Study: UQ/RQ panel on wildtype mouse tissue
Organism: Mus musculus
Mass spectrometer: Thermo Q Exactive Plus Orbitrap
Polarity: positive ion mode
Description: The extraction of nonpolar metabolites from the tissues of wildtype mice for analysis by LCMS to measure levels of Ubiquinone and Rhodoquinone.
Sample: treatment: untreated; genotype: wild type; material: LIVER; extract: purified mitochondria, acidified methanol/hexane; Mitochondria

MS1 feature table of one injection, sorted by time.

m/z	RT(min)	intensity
857.940	9.74	5.5e4
809.946	9.74	5.2e4
846.955	9.74	5.0e4
899.930	9.74	4.5e4
915.922	9.74	4.4e4
994.377	9.74	3.9e4
886.757	9.74	3.6e4
770.989	9.74	3.6e4
903.391	9.75	6.7e4
829.437	9.75	6.7e4
954.792	9.75	6.4e4
802.806	9.75	5.5e4
918.925	9.75	5.3e4
907.931	9.75	4.9e4
828.962	9.75	4.7e4
874.956	9.75	4.5e4
975.370	9.75	4.4e4
990.376	9.75	4.2e4
902.916	9.75	3.8e4
817.977	9.75	3.7e4
603.303	9.75	2.4e4
828.537	9.75	5.7e4
982.379	9.75	4.8e4
925.918	9.75	4.5e4
800.998	9.75	4.2e4
636.391	9.75	3.0e4
603.628	9.75	2.6e4
800.484	9.75	7.3e4
832.431	9.75	6.6e4
895.920	9.75	6.2e4
929.754	9.75	8.2e4
811.469	9.75	7.1e4
908.923	9.75	4.8e4
883.955	9.75	6.6e4
958.359	9.75	5.4e4
698.439	9.75	3.0e4
766.150	9.75	2.5e4
891.464	9.76	8.0e4
955.796	9.76	5.5e4
777.010	9.76	5.2e4
600.497	9.76	5.0e4
902.757	9.76	4.4e4
890.447	9.76	8.2e4
798.002	9.76	7.5e4
723.508	9.76	7.2e4
790.008	9.76	5.9e4
726.510	9.76	5.5e4
856.953	9.76	5.1e4
894.439	9.76	5.0e4
864.969	9.76	4.4e4
875.466	9.76	7.3e4
828.458	9.76	6.6e4
765.149	9.76	6.4e4
823.956	9.76	5.5e4
817.464	9.76	5.3e4
913.456	9.76	4.6e4
876.445	9.76	4.3e4
811.477	9.76	7.2e4
887.433	9.76	5.1e4
730.554	9.76	4.3e4
859.960	9.76	4.5e4
966.384	9.76	4.1e4
961.386	9.76	4.0e4
734.554	9.76	4.0e4
771.993	9.76	3.7e4
797.470	9.77	6.6e4
900.461	9.77	6.2e4
909.511	9.77	4.5e4
854.963	9.77	4.4e4
880.952	9.77	4.2e4
772.586	9.77	8.0e4
872.708	9.77	6.6e4
764.979	9.77	6.2e4
873.462	9.77	4.5e4
897.461	9.77	4.0e4
908.473	9.77	3.7e4
866.950	9.77	3.4e4
829.950	9.77	5.1e4
814.999	9.77	4.9e4
888.431	9.77	4.2e4
717.526	9.77	3.2e4
845.464	9.77	6.3e4
954.787	9.77	4.6e4
719.537	9.77	4.3e4
799.002	9.77	3.6e4
649.617	9.77	2.1e4
834.439	9.78	7.8e4
874.476	9.78	6.0e4
828.439	9.78	6.0e4
906.440	9.78	5.1e4
799.485	9.78	4.8e4
878.441	9.78	4.8e4
927.425	9.78	4.5e4
743.541	9.78	4.1e4
801.007	9.78	3.1e4
745.438	9.78	2.3e4
813.002	9.78	6.6e4
619.308	9.78	5.1e4
834.957	9.78	4.2e4
702.519	9.78	3.3e4
685.392	9.78	2.0e4
943.503	9.78	8.0e4
915.462	9.78	6.6e4
967.386	9.78	6.2e4
765.064	9.78	4.5e4
795.579	9.78	3.6e4
835.611	9.78	2.8e4
724.524	9.78	2.2e4
776.002	9.78	8.1e4
833.447	9.78	6.1e4
798.490	9.78	4.8e4
832.966	9.78	4.0e4
758.427	9.78	2.4e4
955.788	9.79	3.3e4
831.974	9.79	2.8e4
796.007	9.79	2.3e4
929.776	9.79	4.5e4
993.397	9.79	4.3e4
779.477	9.79	3.9e4
822.591	9.79	3.7e4
908.459	9.79	3.6e4
950.297	9.79	6.1e4
837.427	9.79	5.3e4
821.950	9.79	3.7e4
877.420	9.79	3.3e4
828.948	9.79	3.1e4
708.505	9.79	2.2e4
853.419	9.79	7.5e4
990.413	9.79	4.7e4
811.509	9.79	2.7e4
813.013	9.80	4.9e4
957.349	9.80	4.0e4
951.325	9.80	3.7e4
775.390	9.80	6.1e4
806.987	9.80	4.1e4
876.552	9.80	4.1e4
986.446	9.80	3.1e4
808.000	9.80	2.3e4
636.386	9.80	1.8e4
949.304	9.80	7.1e4
732.558	9.80	6.7e4
964.463	9.80	3.5e4
932.452	9.80	6.6e4
842.450	9.80	5.2e4
754.552	9.80	3.7e4
817.999	9.80	3.2e4
799.485	9.80	2.6e4
990.437	9.80	3.4e4
854.947	9.80	3.0e4
765.148	9.81	4.3e4
813.006	9.81	3.4e4
829.443	9.81	2.9e4
790.949	9.81	2.4e4
773.588	9.81	2.3e4
933.430	9.81	6.7e4
929.774	9.81	4.4e4
873.714	9.81	2.7e4
948.303	9.81	8.3e4
905.438	9.81	3.8e4
977.371	9.81	3.6e4
879.393	9.81	6.8e4
945.324	9.81	3.5e4
925.502	9.81	3.3e4
875.469	9.81	3.3e4
663.341	9.81	2.8e4
776.395	9.81	2.7e4
984.282	9.82	6.4e4
815.530	9.82	3.3e4
940.459	9.82	2.9e4
862.418	9.82	6.0e4
850.442	9.82	5.3e4
841.445	9.82	4.6e4
934.413	9.82	3.0e4
985.270	9.82	5.4e4
937.447	9.82	3.8e4
641.536	9.82	2.0e4
897.472	9.82	6.9e4
839.959	9.82	2.7e4
907.440	9.82	2.5e4
966.477	9.82	2.5e4
775.520	9.82	1.9e4
764.896	9.83	7.1e4
938.431	9.83	3.2e4
790.993	9.83	2.3e4
855.922	9.83	2.2e4
814.001	9.83	2.2e4
974.332	9.83	2.6e4
861.416	9.83	7.3e4
980.276	9.83	6.4e4
717.529	9.83	2.1e4
779.479	9.83	2.9e4
702.517	9.83	2.8e4
851.447	9.84	4.2e4
939.464	9.84	4.1e4
944.312	9.84	7.4e4
981.277	9.84	4.9e4
872.466	9.84	3.8e4
928.347	9.84	2.8e4
954.343	9.84	2.8e4
813.994	9.84	2.2e4
